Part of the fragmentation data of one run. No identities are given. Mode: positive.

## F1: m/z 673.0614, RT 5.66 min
s over 30%: [645.0669, 673.0607]
m 10 to 30%: [489.1586, 490.1667, 617.0738]
w up to 10%: [91.9033, 396.1262, 397.1352, 398.1407, 461.1664, 518.1621, 524.0394, 616.0603, 644.0563]

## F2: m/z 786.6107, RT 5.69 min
s over 30%: [184.0734]
m 10 to 30%: [699.5547, 786.6194]
w up to 10%: [86.0965, 91.9050, 104.1068, 113.0595, 125.0000, 140.0677, 417.2968, 712.5839]

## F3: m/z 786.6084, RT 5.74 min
s over 30%: [184.0734]
m 10 to 30%: [86.0966, 699.5540, 786.6163]
w up to 10%: [113.0597, 124.9998, 417.2955, 699.4426, 712.5831]

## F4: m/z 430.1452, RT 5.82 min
s over 30%: [304.0973, 326.0791]
m 10 to 30%: [312.0635]
w up to 10%: [91.9028, 201.9355, 261.0785, 327.0872, 398.1175, 430.1467]

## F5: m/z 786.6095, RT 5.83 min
s over 30%: [184.0734]
m 10 to 30%: [86.0966, 699.5538, 786.6179]
w up to 10%: [113.0600, 124.9997, 417.2968, 712.5805]

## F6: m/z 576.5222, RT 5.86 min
s over 30%: [377.3636, 423.3697, 576.5209]
m 10 to 30%: [395.3741]
w up to 10%: [90.9769, 294.3144, 321.3253, 335.3401, 363.3366, 393.3557, 398.3747, 405.3581, 491.4327, 508.4581]

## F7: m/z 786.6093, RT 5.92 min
s over 30%: [184.0734]
m 10 to 30%: [699.5546, 786.6200]
w up to 10%: [85.0284, 86.0966, 113.0597, 125.0001, 417.2979, 712.5886]

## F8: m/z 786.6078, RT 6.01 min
s over 30%: [184.0735]
m 10 to 30%: [86.0966, 699.5546]
w up to 10%: [91.9063, 125.0001, 417.2994, 712.5845]

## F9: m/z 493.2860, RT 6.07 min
s over 30%: [97.0285, 493.2868]
m 10 to 30%: [195.0000, 237.0110]
w up to 10%: [90.9769, 104.9681, 133.9910, 138.9739, 164.9893, 218.9997, 220.9352, 288.9213, 456.0622, 475.2712]

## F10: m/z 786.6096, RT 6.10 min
s over 30%: [184.0734]
m 10 to 30%: [699.5538, 786.6166]
w up to 10%: [85.0284, 86.0966, 113.0595, 124.9995, 417.2968, 712.5880]

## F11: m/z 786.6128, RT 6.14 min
s over 30%: [184.0735]
m 10 to 30%: [86.0966, 699.5543, 786.6212]
w up to 10%: [85.0285, 113.0599, 124.9999, 417.2971, 712.5866]

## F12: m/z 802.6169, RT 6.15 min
s over 30%: [140.0683, 184.0741, 681.5429, 802.6206]
m 10 to 30%: [417.2979, 715.5463]
w up to 10%: [91.9034, 173.0921, 377.3066]

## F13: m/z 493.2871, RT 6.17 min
s over 30%: [97.0285, 493.2865]
m 10 to 30%: [195.0000, 237.0100]
w up to 10%: [90.9767, 91.9041, 104.9678, 122.9782, 138.9732, 164.9898, 220.9338, 277.3275, 288.9221, 395.3287]

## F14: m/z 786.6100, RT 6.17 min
s over 30%: [184.0735]
m 10 to 30%: [86.0966, 699.5526, 786.6207]
w up to 10%: [113.0597, 124.9998, 395.3137, 417.2969, 712.5864]

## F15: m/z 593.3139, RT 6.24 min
s over 30%: [159.0280, 431.2787, 593.3140]
w up to 10%: [91.9027, 202.8147, 298.0683, 399.8746, 415.4528, 512.8093]

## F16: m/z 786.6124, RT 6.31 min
s over 30%: [184.0735]
m 10 to 30%: [699.5540, 786.6195]
w up to 10%: [86.0966, 124.9999, 130.0649, 417.2983, 712.5840]

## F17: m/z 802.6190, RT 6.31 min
s over 30%: [140.0683, 184.0737, 681.5438, 802.6230]
m 10 to 30%: [417.2980, 715.5510, 740.6188]
w up to 10%: [89.1186, 91.9025, 112.0242, 685.5315, 699.5488]

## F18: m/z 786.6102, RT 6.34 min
s over 30%: [184.0734]
m 10 to 30%: [86.0965, 699.5537, 786.6199]
w up to 10%: [113.0595, 124.9999, 417.2969, 712.5850]

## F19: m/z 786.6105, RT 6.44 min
s over 30%: [184.0735]
m 10 to 30%: [86.0966, 699.5543, 786.6194]
w up to 10%: [113.0597, 125.0000, 417.2980, 712.5850]

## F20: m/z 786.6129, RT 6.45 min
s over 30%: [184.0735]
m 10 to 30%: [699.5532, 786.6207]
w up to 10%: [86.0966, 113.0598, 124.9999, 417.2990, 712.5872]

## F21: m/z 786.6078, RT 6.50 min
s over 30%: [184.0735]
m 10 to 30%: [699.5538]
w up to 10%: [86.0966, 113.0595, 125.0000, 417.2975, 712.5855]

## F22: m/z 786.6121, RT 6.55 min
s over 30%: [184.0735]
m 10 to 30%: [699.5543, 786.6207]
w up to 10%: [86.0966, 113.0598, 125.0001, 395.3152, 417.2980, 430.3266, 712.5840]

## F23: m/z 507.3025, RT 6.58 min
s over 30%: [97.0285, 507.3028]
m 10 to 30%: [194.9998, 237.0103]
w up to 10%: [104.9682, 115.0394, 122.9788, 138.9734, 164.9893, 219.0005, 439.3741, 489.2901]

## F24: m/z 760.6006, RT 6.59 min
s over 30%: [184.0736, 673.5386]
m 10 to 30%: [86.0968, 760.6093]
w up to 10%: [91.9034, 113.0603, 125.0000, 236.1490, 345.2143, 620.5840, 686.5715]

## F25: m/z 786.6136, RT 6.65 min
s over 30%: [184.0735, 699.5535]
m 10 to 30%: [86.0966, 786.6198]
w up to 10%: [104.1072, 113.0596, 124.9999, 395.3153, 417.2970, 430.3297, 712.5863]

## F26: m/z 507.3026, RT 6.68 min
s over 30%: [97.0285, 507.3026]
m 10 to 30%: [194.9998, 237.0105]
w up to 10%: [104.9682, 115.0391, 122.9786, 138.9740, 162.9736, 164.9893, 218.9998, 439.3768, 489.2921]

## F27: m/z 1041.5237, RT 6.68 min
s over 30%: [223.0947, 323.1465, 423.1989, 1041.5214]
m 10 to 30%: [91.9037, 341.1567, 523.2544, 623.3067, 641.3162, 723.3600]
w up to 10%: [241.1049, 362.7670, 441.2073, 541.2616]

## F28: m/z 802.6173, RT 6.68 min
s over 30%: [140.0684, 681.5434, 802.6191]
m 10 to 30%: [184.0734, 417.2978, 715.5513, 740.6182]
w up to 10%: [83.0495, 86.0965, 122.0579, 377.3044, 436.3750, 685.5396, 699.5580]

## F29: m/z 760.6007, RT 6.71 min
s over 30%: [184.0735, 673.5379, 760.6077]
w up to 10%: [86.0966, 113.0598, 124.9998, 142.1230, 195.0028, 216.0670, 236.1499, 391.2834, 522.2319, 673.4270, 686.5703]

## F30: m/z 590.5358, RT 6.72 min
s over 30%: [391.3800, 590.5372]
m 10 to 30%: [409.3906, 437.3850]
w up to 10%: [96.0810, 349.3594, 350.3525, 379.3813, 381.3490, 392.3654, 412.3907, 419.3775, 505.4491, 522.4770]

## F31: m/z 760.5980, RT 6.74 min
s over 30%: [184.0734, 673.5378, 760.6086]
m 10 to 30%: [686.5693]
w up to 10%: [85.0283, 86.0966, 91.9045, 113.0598, 125.0001, 185.0771, 236.1492, 391.2826, 417.2994, 673.4342]

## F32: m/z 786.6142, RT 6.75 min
s over 30%: [184.0735]
m 10 to 30%: [86.0966, 699.5536, 786.6207]
w up to 10%: [113.0596, 124.9999, 417.2974, 430.3281, 712.5856]

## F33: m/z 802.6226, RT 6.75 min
s over 30%: [140.0683, 681.5432, 802.6215]
m 10 to 30%: [184.0733, 417.2990, 715.5513]
w up to 10%: [86.0964, 377.3061, 392.3917, 410.3958, 441.2364, 685.5373, 699.5601, 740.6157]

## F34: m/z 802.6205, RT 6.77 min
s over 30%: [140.0683, 681.5436, 802.6198]
m 10 to 30%: [184.0732, 417.2967, 715.5557]
w up to 10%: [86.0968, 87.9501, 91.9041, 377.3036, 392.3914, 449.8852, 685.5407, 740.6185]

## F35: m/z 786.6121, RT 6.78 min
s over 30%: [184.0735]
m 10 to 30%: [86.0966, 699.5541, 786.6204]
w up to 10%: [85.0284, 113.0597, 124.9999, 395.3156, 417.2976, 712.5855]

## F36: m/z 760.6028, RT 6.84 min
s over 30%: [184.0735, 673.5378, 760.6089]
m 10 to 30%: [86.0965]
w up to 10%: [85.0287, 113.0596, 125.0000, 185.0759, 236.1496, 391.2820, 417.2936, 673.4392, 674.5747, 686.5692]

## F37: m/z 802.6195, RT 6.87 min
s over 30%: [140.0683, 184.0736, 681.5432, 802.6215]
m 10 to 30%: [417.2978, 715.5523, 740.6110]
w up to 10%: [86.0968, 135.1167, 377.3049, 436.3828, 685.5402, 699.5543, 728.6117]

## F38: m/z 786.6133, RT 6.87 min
s over 30%: [184.0735, 699.5536]
m 10 to 30%: [786.6201]
w up to 10%: [85.0285, 86.0966, 113.0599, 124.9999, 395.3154, 417.2989, 712.5848]

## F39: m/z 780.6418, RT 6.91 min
s over 30%: [252.1444, 516.3895, 780.6373]
m 10 to 30%: [118.0864, 184.0734, 498.3794]
w up to 10%: [95.0857, 100.0757, 146.9815, 216.1239, 236.1500, 436.3820, 454.3888, 591.5354]

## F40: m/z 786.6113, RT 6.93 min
s over 30%: [184.0735]
m 10 to 30%: [86.0966, 699.5534, 786.6207]
w up to 10%: [113.0598, 124.9999, 417.2988, 712.5840]

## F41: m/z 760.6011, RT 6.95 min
s over 30%: [184.0735, 673.5378]
m 10 to 30%: [86.0966, 760.6097]
w up to 10%: [97.1013, 113.0593, 124.9999, 185.0774, 369.2989, 391.2816, 417.2970, 432.0190, 605.9804, 686.5733]

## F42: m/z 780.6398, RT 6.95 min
s over 30%: [252.1443, 516.3895, 780.6366]
m 10 to 30%: [118.0862, 184.0735, 498.3787]
w up to 10%: [81.0701, 95.0853, 100.0757, 216.1239, 236.1498, 436.3797, 454.3911, 591.5325]

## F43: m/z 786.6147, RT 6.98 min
s over 30%: [184.0735, 699.5540]
m 10 to 30%: [786.6207]
w up to 10%: [85.0285, 86.0966, 113.0598, 125.0000, 395.3167, 417.2982, 712.5839]

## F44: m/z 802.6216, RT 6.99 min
s over 30%: [140.0684, 184.0735, 681.5436, 802.6199]
m 10 to 30%: [417.2971, 715.5510, 740.6171]
w up to 10%: [86.0966, 95.0860, 125.0001, 377.3059, 685.5403, 699.5544, 758.6316]

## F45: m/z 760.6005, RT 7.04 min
s over 30%: [184.0735, 673.5382]
m 10 to 30%: [86.0966, 760.6071]
w up to 10%: [105.1314, 113.0600, 125.0000, 185.0773, 236.1495, 417.2970, 686.5698]

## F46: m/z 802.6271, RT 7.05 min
s over 30%: [140.0682, 184.0733, 681.5436, 802.6196]
m 10 to 30%: [417.2979, 715.5500]
w up to 10%: [86.0966, 91.9031, 221.2545, 345.2697, 377.3042, 672.8828, 740.6120, 800.6435]

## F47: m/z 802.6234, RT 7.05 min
s over 30%: [140.0683, 184.0735, 681.5435, 715.5504, 802.6180]
m 10 to 30%: [417.2968]
w up to 10%: [86.0965, 344.3950, 377.3074, 487.5856, 681.4281, 685.5358, 740.6148, 782.5789]

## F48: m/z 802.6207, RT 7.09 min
s over 30%: [140.0684, 184.0736, 681.5441, 802.6241]
m 10 to 30%: [417.2983, 685.5401, 715.5468, 740.6185]
w up to 10%: [86.0965, 114.0888, 283.2628, 301.1539, 377.3044, 699.5576]

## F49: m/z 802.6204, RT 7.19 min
s over 30%: [140.0683, 184.0735, 681.5439, 802.6211]
m 10 to 30%: [417.2981, 715.5541, 740.6141]
w up to 10%: [84.0808, 86.0967, 122.0574, 377.3044, 399.2867, 433.2931, 685.5262]

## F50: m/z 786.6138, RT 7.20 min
s over 30%: [184.0736, 699.5543]
m 10 to 30%: [86.0966, 786.6215]
w up to 10%: [85.0286, 113.0598, 125.0000, 395.3145, 417.2969, 419.3158, 712.5866]

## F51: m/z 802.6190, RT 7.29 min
s over 30%: [140.0684, 184.0737, 681.5433, 802.6215]
m 10 to 30%: [417.2969, 715.5526, 740.6210]
w up to 10%: [86.0966, 91.9057, 122.0575, 377.3047, 681.4453, 685.5380, 699.5571]

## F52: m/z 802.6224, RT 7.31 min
s over 30%: [140.0685, 184.0736, 417.2983, 681.5419, 802.6217]
m 10 to 30%: [681.4344, 715.5519, 740.6139]
w up to 10%: [86.0966, 168.9864, 298.1203, 305.1358, 377.3071, 685.5421]

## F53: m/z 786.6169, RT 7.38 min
s over 30%: [184.0736, 699.5546]
m 10 to 30%: [86.0967, 786.6198]
w up to 10%: [85.0285, 113.0598, 125.0000, 395.3169, 417.2974, 430.3302, 712.5855]

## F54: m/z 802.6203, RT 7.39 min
s over 30%: [140.0683, 184.0735, 417.2978, 681.5433, 802.6199]
m 10 to 30%: [715.5533, 740.6230]
w up to 10%: [86.0966, 377.3068, 399.2882, 681.4459, 681.6594, 685.5371, 699.5552]

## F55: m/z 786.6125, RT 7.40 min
s over 30%: [184.0736, 699.5547]
m 10 to 30%: [86.0966, 786.6207]
w up to 10%: [85.0285, 113.0599, 125.0000, 395.3165, 417.2985, 430.3299, 712.5854]

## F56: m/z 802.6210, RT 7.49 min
s over 30%: [140.0683, 184.0735, 417.2978, 681.5427, 802.6201]
m 10 to 30%: [325.2743, 573.4154, 715.5523, 740.6142]
w up to 10%: [137.0597, 249.1485, 267.1599, 377.3052, 685.5400]

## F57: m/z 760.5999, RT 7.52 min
s over 30%: [184.0735, 673.5380, 760.6069]
m 10 to 30%: [686.5688]
w up to 10%: [85.0287, 86.0965, 104.1071, 113.0596, 125.0000, 185.0759, 236.1495, 391.2835, 417.2996, 701.5290]

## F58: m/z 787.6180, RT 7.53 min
s over 30%: [184.0735, 700.5568, 787.6232]
m 10 to 30%: [86.0966, 185.0772]
w up to 10%: [85.0287, 87.0997, 91.9047, 113.0595, 124.9998, 417.2975, 418.3011, 699.5531, 713.5876]

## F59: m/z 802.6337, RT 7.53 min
s over 30%: [140.0683, 184.0734, 325.2745, 573.4155, 681.5433]
m 10 to 30%: [137.0597, 249.1492, 267.1599, 417.2974, 715.5540, 740.6140]
w up to 10%: [323.1843, 377.3057, 605.4393]

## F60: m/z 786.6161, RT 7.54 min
s over 30%: [184.0735, 699.5540, 786.6210]
m 10 to 30%: [86.0966, 712.5850]
w up to 10%: [85.0285, 113.0598, 124.9999, 395.3176, 417.2979, 419.3128, 430.3292, 727.5493]

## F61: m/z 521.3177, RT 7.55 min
s over 30%: [111.0441, 521.3180]
m 10 to 30%: [194.9998, 251.0261]
w up to 10%: [83.0492, 97.0283, 136.9940, 138.9734, 154.1593, 196.1806, 294.3162, 326.3395, 368.3634, 374.3462]

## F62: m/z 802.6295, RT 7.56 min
s over 30%: [140.0683, 681.5432, 802.6199]
m 10 to 30%: [184.0735, 325.2738, 417.2979, 573.4146, 715.5541, 740.6198]
w up to 10%: [137.0600, 249.1489, 267.1598, 377.3041, 685.5341]

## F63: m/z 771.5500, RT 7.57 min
s over 30%: [195.0030, 397.2720, 771.5537]
m 10 to 30%: [184.0737]
w up to 10%: [81.0700, 91.9050, 95.0857, 109.1014, 173.0926, 185.0768, 577.5264, 587.4443, 599.5047, 684.5278]

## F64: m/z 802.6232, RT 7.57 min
s over 30%: [140.0682, 681.5430, 802.6193]
m 10 to 30%: [184.0735, 417.2978, 715.5547, 740.6149]
w up to 10%: [267.1606, 325.2726, 377.3067, 399.2881, 573.4171, 685.5382, 699.5586]

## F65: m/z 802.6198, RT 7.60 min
s over 30%: [140.0683, 681.5435, 802.6196]
m 10 to 30%: [184.0735, 417.2981, 715.5567, 740.6194]
w up to 10%: [86.0966, 122.0579, 377.3046, 399.2902, 685.5384, 699.5503, 728.6172]

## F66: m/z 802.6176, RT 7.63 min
s over 30%: [140.0683, 184.0737, 681.5435, 802.6203]
m 10 to 30%: [417.2979, 715.5568, 740.6194]
w up to 10%: [86.0968, 91.9066, 114.0892, 377.3055, 399.2858, 685.5389, 699.5562]

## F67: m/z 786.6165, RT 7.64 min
s over 30%: [184.0735, 699.5538, 786.6208]
m 10 to 30%: [86.0966]
w up to 10%: [85.0287, 113.0596, 124.9999, 395.3157, 417.2975, 430.3293, 712.5848]

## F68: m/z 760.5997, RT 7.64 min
s over 30%: [184.0735, 673.5400, 760.6066]
m 10 to 30%: [686.5703]
w up to 10%: [85.0285, 86.0966, 113.0595, 124.9999, 185.0777, 195.0026, 236.1497, 369.2999, 391.2826, 417.2975]

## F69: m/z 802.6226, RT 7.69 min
s over 30%: [140.0683, 184.0735, 417.2973, 681.5431, 802.6188]
m 10 to 30%: [715.5535, 740.6132]
w up to 10%: [86.0965, 95.0857, 377.3064, 399.2874, 685.5402, 687.2975, 743.5289]

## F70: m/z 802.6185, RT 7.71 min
s over 30%: [140.0684, 184.0736, 681.5434, 802.6193]
m 10 to 30%: [417.2984, 715.5524, 740.6130]
w up to 10%: [86.0966, 104.1071, 122.0577, 185.0771, 377.3036, 685.5362, 699.5502]

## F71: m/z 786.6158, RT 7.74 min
s over 30%: [184.0735, 699.5538, 786.6216]
m 10 to 30%: [712.5864]
w up to 10%: [85.0286, 86.0966, 113.0597, 124.9999, 142.1228, 395.3161, 417.2976, 419.3130, 430.3295, 727.5552]

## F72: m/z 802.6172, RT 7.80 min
s over 30%: [140.0683, 681.5429, 802.6219]
m 10 to 30%: [184.0735, 417.2977, 715.5526, 740.6116]
w up to 10%: [86.0966, 91.9037, 122.0577, 377.3075, 399.2882, 685.5325, 699.5511]

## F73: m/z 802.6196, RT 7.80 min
s over 30%: [140.0683, 681.5431, 802.6215]
m 10 to 30%: [184.0734, 417.2982, 715.5527, 740.6154]
w up to 10%: [81.0703, 86.0966, 377.3062, 399.2897, 436.3805, 685.5369, 699.5573]

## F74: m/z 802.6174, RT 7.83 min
s over 30%: [140.0682, 184.0734, 417.2983, 681.5434, 802.6196]
m 10 to 30%: [715.5532, 740.6135]
w up to 10%: [86.0966, 91.9031, 377.3055, 436.3786, 685.5397, 699.5546, 758.6202]

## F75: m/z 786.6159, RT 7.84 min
s over 30%: [184.0735, 699.5539, 786.6209]
m 10 to 30%: [86.0966, 712.5847]
w up to 10%: [85.0285, 113.0597, 124.9999, 142.1228, 395.3159, 417.2981, 430.3306, 683.5550]

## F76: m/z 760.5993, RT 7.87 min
s over 30%: [184.0735, 673.5395, 760.6061]
m 10 to 30%: [86.0966]
w up to 10%: [85.0282, 91.9049, 113.0596, 125.0000, 185.0772, 236.1497, 391.2804, 417.2974, 474.3804, 686.5689]

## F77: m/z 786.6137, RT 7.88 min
s over 30%: [184.0734, 699.5537, 786.6207]
m 10 to 30%: [86.0966]
w up to 10%: [85.0286, 104.1069, 113.0597, 124.9999, 142.1226, 395.3150, 417.2979, 419.3125, 430.3281, 712.5850]

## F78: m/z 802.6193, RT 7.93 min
s over 30%: [140.0682, 184.0735, 681.5434, 802.6225]
m 10 to 30%: [417.2975, 715.5571, 740.6182]
w up to 10%: [86.0968, 125.0001, 377.3058, 399.2900, 653.5544, 685.5394, 699.5570]

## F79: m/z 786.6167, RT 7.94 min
s over 30%: [184.0735, 699.5536, 786.6209]
m 10 to 30%: [712.5849]
w up to 10%: [85.0286, 86.0966, 113.0599, 124.9998, 142.1228, 395.3163, 417.2977, 419.3140, 430.3298, 727.5495]

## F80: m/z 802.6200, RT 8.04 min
s over 30%: [140.0682, 184.0736, 681.5433, 802.6205]
m 10 to 30%: [321.1663, 417.2973, 715.5765, 740.6212]
w up to 10%: [86.0966, 122.0573, 146.9814, 377.3052, 685.5377, 699.5529]

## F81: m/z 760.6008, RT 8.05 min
s over 30%: [184.0735, 673.5383, 760.6071]
m 10 to 30%: [86.0966, 686.5709]
w up to 10%: [85.0284, 113.0596, 124.9995, 185.0773, 236.1499, 391.2816, 417.2957, 474.3805, 701.5480]

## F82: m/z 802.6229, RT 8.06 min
s over 30%: [140.0682, 184.0737, 681.5430, 715.4755, 802.6240]
m 10 to 30%: [321.1676, 417.2977, 715.5707, 740.6185]
w up to 10%: [86.0966, 377.3047, 399.2862, 685.5345, 699.5492]

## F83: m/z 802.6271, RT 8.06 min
s over 30%: [140.0683, 184.0735, 681.5433, 715.4759, 802.6276]
m 10 to 30%: [321.1680, 417.2982, 715.5723, 740.6191]
w up to 10%: [86.0966, 122.0577, 377.3054, 685.5414, 699.5527]

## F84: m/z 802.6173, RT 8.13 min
s over 30%: [140.0682, 184.0736, 681.5429, 715.4604, 802.6279]
m 10 to 30%: [321.1675, 417.2977, 715.5745]
w up to 10%: [377.3073, 399.2862, 685.5341, 699.5539, 728.5050, 740.6140]

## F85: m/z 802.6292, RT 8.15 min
s over 30%: [140.0683, 184.0735, 681.5429, 802.6260]
m 10 to 30%: [321.1666, 417.2979, 715.4811, 715.5948]
w up to 10%: [86.0968, 113.0601, 377.3089, 685.5422, 699.5621, 740.6208]

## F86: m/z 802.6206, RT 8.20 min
s over 30%: [140.0683, 184.0734, 681.5424, 802.6207]
m 10 to 30%: [417.2974, 715.5761, 740.6175]
w up to 10%: [86.0967, 91.9037, 321.1688, 377.3057, 399.2897, 685.5402, 699.5522]

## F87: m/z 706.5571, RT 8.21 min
s over 30%: [619.4907, 706.5581]
m 10 to 30%: [184.0735, 377.2670, 632.5220]
w up to 10%: [85.0284, 86.0964, 95.0856, 113.0594, 115.0867, 164.0928, 355.2844, 551.5040, 565.5187]

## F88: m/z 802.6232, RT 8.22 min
s over 30%: [140.0683, 184.0735, 681.5431, 802.6205]
m 10 to 30%: [417.2983, 715.5683]
w up to 10%: [86.0966, 313.2751, 377.3063, 399.2875, 685.5403, 699.5568, 734.4729, 740.6160]

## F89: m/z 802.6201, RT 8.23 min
s over 30%: [140.0683, 184.0735, 681.5435, 802.6208]
m 10 to 30%: [417.2976, 715.5625, 740.6096]
w up to 10%: [86.0964, 124.9999, 321.1683, 377.3053, 399.2880, 685.5415, 728.6121]

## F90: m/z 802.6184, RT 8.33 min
s over 30%: [140.0683, 184.0734, 681.5430, 802.6204]
m 10 to 30%: [417.2981, 715.5580]
w up to 10%: [86.0965, 377.3064, 685.5378, 699.5533, 714.5745, 728.6086, 734.4671, 740.6190]

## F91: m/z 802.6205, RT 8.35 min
s over 30%: [140.0682, 184.0734, 681.5422, 802.6194]
m 10 to 30%: [417.2983, 715.5594, 740.6171]
w up to 10%: [86.0967, 122.0578, 185.0768, 377.3093, 685.5392, 714.5757, 734.4745]

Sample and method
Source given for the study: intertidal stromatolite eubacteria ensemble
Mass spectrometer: Q Exactive
Preparation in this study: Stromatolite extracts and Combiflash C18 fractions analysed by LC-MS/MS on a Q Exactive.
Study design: Stromatolite samples from an intertidal pool were profiled by LC-MS/MS for natural products. Four subsamples (flags) were extracted, and one bulk extract was separated into C18 flash chromatography fractions.
Sample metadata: setting: intertidal pool; flag: 10; material: stromatolite
Data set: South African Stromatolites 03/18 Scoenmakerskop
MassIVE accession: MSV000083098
